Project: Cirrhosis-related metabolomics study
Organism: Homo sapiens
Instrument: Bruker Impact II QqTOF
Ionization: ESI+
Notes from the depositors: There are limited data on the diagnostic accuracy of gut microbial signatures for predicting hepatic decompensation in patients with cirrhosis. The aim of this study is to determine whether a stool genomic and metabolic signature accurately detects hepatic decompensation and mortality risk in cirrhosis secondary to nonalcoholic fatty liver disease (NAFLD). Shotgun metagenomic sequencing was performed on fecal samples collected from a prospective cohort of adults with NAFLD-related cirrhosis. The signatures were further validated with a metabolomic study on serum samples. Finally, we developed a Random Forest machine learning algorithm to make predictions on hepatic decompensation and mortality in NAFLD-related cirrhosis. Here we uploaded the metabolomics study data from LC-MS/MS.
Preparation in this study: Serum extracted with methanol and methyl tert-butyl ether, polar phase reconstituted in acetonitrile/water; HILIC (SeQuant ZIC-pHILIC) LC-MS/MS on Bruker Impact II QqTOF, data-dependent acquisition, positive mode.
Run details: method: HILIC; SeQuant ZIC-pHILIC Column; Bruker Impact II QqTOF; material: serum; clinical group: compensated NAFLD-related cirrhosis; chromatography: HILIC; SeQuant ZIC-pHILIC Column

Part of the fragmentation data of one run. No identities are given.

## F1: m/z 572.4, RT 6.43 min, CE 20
TALL [> 33 %]: m/z 104.1 / 184.1 / 570.4 / 572.4

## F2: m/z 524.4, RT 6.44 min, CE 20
TALL [> 33 %]: m/z 104.1 / 184.1 / 524.4
MEDIUM [8–33 %]: m/z 522.4
SHORT [≤ 8 %]: m/z 185.1 / 506.4

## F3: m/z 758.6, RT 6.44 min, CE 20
TALL [> 33 %]: m/z 184.1 / 758.6
SHORT [≤ 8 %]: m/z 185.1

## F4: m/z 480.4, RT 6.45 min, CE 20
TALL [> 33 %]: m/z 104.1 / 480.4
MEDIUM [8–33 %]: m/z 184.1
SHORT [≤ 8 %]: m/z 86.1 / 341.3 / 363.3

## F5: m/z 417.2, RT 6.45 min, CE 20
TALL [> 33 %]: m/z 155.0

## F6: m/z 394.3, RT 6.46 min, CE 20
TALL [> 33 %]: m/z 155.0
MEDIUM [8–33 %]: m/z 99.0

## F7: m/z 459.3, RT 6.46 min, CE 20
TALL [> 33 %]: m/z 342.3

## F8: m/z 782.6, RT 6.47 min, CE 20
TALL [> 33 %]: m/z 184.1 / 782.6

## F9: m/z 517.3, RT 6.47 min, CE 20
TALL [> 33 %]: m/z 104.1 / 184.1
MEDIUM [8–33 %]: m/z 502.3
SHORT [≤ 8 %]: m/z 86.1 / 459.3

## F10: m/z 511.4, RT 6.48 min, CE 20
TALL [> 33 %]: m/z 104.1 / 184.1
MEDIUM [8–33 %]: m/z 105.1 / 508.4 / 509.4 / 511.4 / 511.4
SHORT [≤ 8 %]: m/z 86.1 / 185.1 / 492.4 / 509.3 / 509.8

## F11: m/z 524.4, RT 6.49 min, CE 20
TALL [> 33 %]: m/z 104.1 / 184.1 / 522.4 / 524.4
SHORT [≤ 8 %]: m/z 185.1 / 506.4

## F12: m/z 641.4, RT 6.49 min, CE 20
TALL [> 33 %]: m/z 432.3 / 448.3 / 450.3 / 624.3
MEDIUM [8–33 %]: m/z 414.3 / 449.3 / 625.3 / 626.4 / 627.4 / 641.4

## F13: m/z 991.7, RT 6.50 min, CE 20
TALL [> 33 %]: m/z 991.7
MEDIUM [8–33 %]: m/z 496.3
SHORT [≤ 8 %]: m/z 104.1 / 497.4 / 498.4 / 599.5 / 989.7 / 991.6

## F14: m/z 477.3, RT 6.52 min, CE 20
TALL [> 33 %]: m/z 99.0 / 104.1 / 173.0 / 287.2 / 361.3 / 363.3
MEDIUM [8–33 %]: m/z 81.1 / 95.1 / 119.1 / 155.0 / 184.1 / 240.1 / 269.2 / 289.3 / 362.3 / 441.2 / 443.3 / 459.3

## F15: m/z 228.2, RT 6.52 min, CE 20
TALL [> 33 %]: m/z 95.1

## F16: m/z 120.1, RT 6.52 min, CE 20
TALL [> 33 %]: m/z 120.1

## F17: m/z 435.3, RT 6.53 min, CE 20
TALL [> 33 %]: m/z 95.1 / 99.0 / 155.0 / 263.2 / 337.3 / 339.3 / 417.2
MEDIUM [8–33 %]: m/z 338.3

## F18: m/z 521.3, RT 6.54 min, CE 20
TALL [> 33 %]: m/z 104.1 / 184.1
SHORT [≤ 8 %]: m/z 506.4 / 521.4

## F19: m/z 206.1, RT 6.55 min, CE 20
TALL [> 33 %]: m/z 206.1

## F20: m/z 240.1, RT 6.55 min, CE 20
TALL [> 33 %]: m/z 240.1

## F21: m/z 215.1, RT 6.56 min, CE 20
TALL [> 33 %]: m/z 136.1 / 151.1

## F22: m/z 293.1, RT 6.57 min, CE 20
TALL [> 33 %]: m/z 87.0

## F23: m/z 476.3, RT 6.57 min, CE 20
TALL [> 33 %]: m/z 99.0 / 104.1 / 155.0 / 173.0 / 203.2 / 269.2 / 287.2 / 361.3 / 363.3 / 459.3
MEDIUM [8–33 %]: m/z 121.1 / 362.3 / 364.3 / 441.2 / 443.3

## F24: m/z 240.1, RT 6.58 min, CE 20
TALL [> 33 %]: m/z 240.1

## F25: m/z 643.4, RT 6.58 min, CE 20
TALL [> 33 %]: m/z 414.3 / 432.3 / 433.3 / 448.3 / 450.3 / 624.3 / 626.4 / 643.4
MEDIUM [8–33 %]: m/z 415.3 / 430.3 / 449.3 / 627.4

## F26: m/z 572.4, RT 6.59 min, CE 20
TALL [> 33 %]: m/z 104.1 / 184.1 / 565.4 / 565.9 / 570.4 / 572.4

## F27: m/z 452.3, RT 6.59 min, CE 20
TALL [> 33 %]: m/z 155.0 / 263.2 / 337.3 / 339.3 / 417.2 / 419.3
MEDIUM [8–33 %]: m/z 81.1 / 95.1 / 99.0 / 109.1 / 121.1 / 173.0 / 245.2 / 265.3 / 338.3 / 340.3 / 418.3 / 420.3

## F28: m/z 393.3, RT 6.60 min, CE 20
TALL [> 33 %]: m/z 155.0
MEDIUM [8–33 %]: m/z 95.1 / 239.2

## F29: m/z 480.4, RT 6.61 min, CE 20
TALL [> 33 %]: m/z 104.1 / 480.4
MEDIUM [8–33 %]: m/z 184.1
SHORT [≤ 8 %]: m/z 86.1 / 105.1

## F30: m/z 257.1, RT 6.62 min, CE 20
TALL [> 33 %]: m/z 108.0 / 125.1 / 257.1
